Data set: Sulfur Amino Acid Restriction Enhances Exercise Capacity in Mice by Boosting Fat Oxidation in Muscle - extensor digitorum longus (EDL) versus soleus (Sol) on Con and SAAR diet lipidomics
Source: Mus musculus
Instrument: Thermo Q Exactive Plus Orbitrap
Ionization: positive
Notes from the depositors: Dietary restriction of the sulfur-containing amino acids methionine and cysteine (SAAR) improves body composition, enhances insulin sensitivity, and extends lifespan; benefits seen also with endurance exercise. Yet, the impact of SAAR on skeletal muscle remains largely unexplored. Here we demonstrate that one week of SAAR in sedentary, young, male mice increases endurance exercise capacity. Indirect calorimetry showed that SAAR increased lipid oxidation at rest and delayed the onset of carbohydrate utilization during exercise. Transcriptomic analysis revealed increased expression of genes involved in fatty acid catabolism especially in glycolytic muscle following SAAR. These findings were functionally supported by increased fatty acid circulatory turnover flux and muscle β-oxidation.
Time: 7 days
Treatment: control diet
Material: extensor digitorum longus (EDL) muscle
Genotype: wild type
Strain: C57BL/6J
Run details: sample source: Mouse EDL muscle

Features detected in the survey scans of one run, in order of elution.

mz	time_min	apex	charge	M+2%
739.703	16.01	2.8e5	1	-
766.633	16.01	2.6e5	-	-
634.649	16.01	1.6e5	-	-
806.647	16.03	8.6e5	1	-
641.598	16.03	3.2e5	-	-
465.265	16.03	2.6e5	-	-
688.587	16.03	2.2e5	-	-
761.678	16.03	2.2e5	-	-
766.654	16.03	2.2e5	-	-
839.699	16.03	2.1e5	-	-
744.680	16.03	1.8e5	-	-
665.511	16.06	9.6e5	1	-
598.540	16.06	8.0e5	1	-
826.571	16.06	7.8e5	1	-
339.289	16.06	5.2e5	-	-
824.655	16.06	4.1e5	1	-
643.530	16.06	3.5e5	1	-
413.266	16.06	3.3e5	-	-
742.634	16.06	3.3e5	-	-
734.738	16.06	2.1e5	1	-
919.879	16.06	1.9e5	1	-
833.711	16.06	1.9e5	-	-
762.623	16.06	1.8e5	-	-
515.338	16.06	1.8e5	-	-
735.574	16.06	1.5e5	-	-
641.511	16.08	1.2e6	1	-
816.702	16.08	9.7e5	1	-
842.662	16.08	4.8e5	1	-
718.634	16.08	3.3e5	1	-
722.750	16.08	3.2e5	1	-
664.587	16.08	3.1e5	-	-
479.482	16.08	2.0e5	-	-
823.665	16.10	9.6e5	1	24
736.765	16.10	8.3e5	1	11
774.600	16.10	6.3e5	1	-
792.670	16.10	4.3e5	1	-
619.529	16.10	3.1e5	1	-
750.780	16.10	3.1e5	1	-
501.430	16.10	2.7e5	-	-
693.566	16.10	2.0e5	-	-
429.372	16.13	7.0e5	1	-
756.589	16.13	3.7e5	1	-
564.498	16.13	1.7e5	-	-
445.367	16.13	1.5e5	-	-
939.848	16.15	1.3e6	1	22
827.699	16.15	5.0e5	1	-
601.519	16.15	4.1e5	1	-
523.436	16.15	3.3e5	-	-
830.606	16.15	3.1e5	1	-
947.911	16.17	9.7e5	1	21
836.657	16.17	8.2e5	1	-
664.696	16.17	6.2e5	1	-
796.665	16.17	4.4e5	1	-
553.498	16.17	1.5e5	-	-
734.774	16.17	1.5e5	-	-
552.571	16.20	3.7e5	1	-
624.555	16.20	2.9e5	1	-
742.619	16.20	2.5e5	-	-
691.527	16.20	2.2e5	-	-
647.669	16.20	2.2e5	-	-
630.512	16.20	2.0e5	-	-
710.571	16.20	1.8e5	-	-
768.733	16.22	1.2e6	1	-
491.392	16.22	1.8e5	-	-
672.556	16.22	1.6e5	-	-
594.581	16.25	1.1e6	1	-
520.472	16.25	7.5e5	1	-
714.686	16.25	7.1e5	1	-
806.605	16.25	6.5e5	1	-
576.571	16.25	4.9e5	1	-
656.619	16.25	4.5e5	1	-
698.255	16.25	4.1e5	1	36
786.682	16.25	3.8e5	1	-
637.623	16.25	3.4e5	-	-
727.682	16.25	3.2e5	1	-
700.606	16.25	2.8e5	-	-
711.380	16.25	2.3e5	-	-
691.610	16.25	2.2e5	-	-
788.639	16.25	2.2e5	-	-
828.587	16.25	2.1e5	-	-
751.682	16.25	2.1e5	-	-
642.567	16.25	2.0e5	-	-
808.663	16.25	1.9e5	-	-
828.754	16.25	1.8e5	-	-
757.702	16.25	1.7e5	-	-
693.685	16.25	1.6e5	-	-
655.483	16.27	1.3e6	1	-
742.588	16.27	4.7e5	1	-
642.602	16.27	4.2e5	1	-
607.470	16.27	4.2e5	1	-
906.848	16.27	3.0e5	1	-
728.701	16.27	2.8e5	1	-
798.691	16.27	2.4e5	-	-
597.428	16.27	1.8e5	-	-
800.616	16.27	1.8e5	-	-
628.587	16.27	1.7e5	-	-
748.527	16.27	1.5e5	-	-
984.906	16.29	2.3e5	1	-
691.485	16.29	2.3e5	-	-
762.592	16.29	2.1e5	-	-
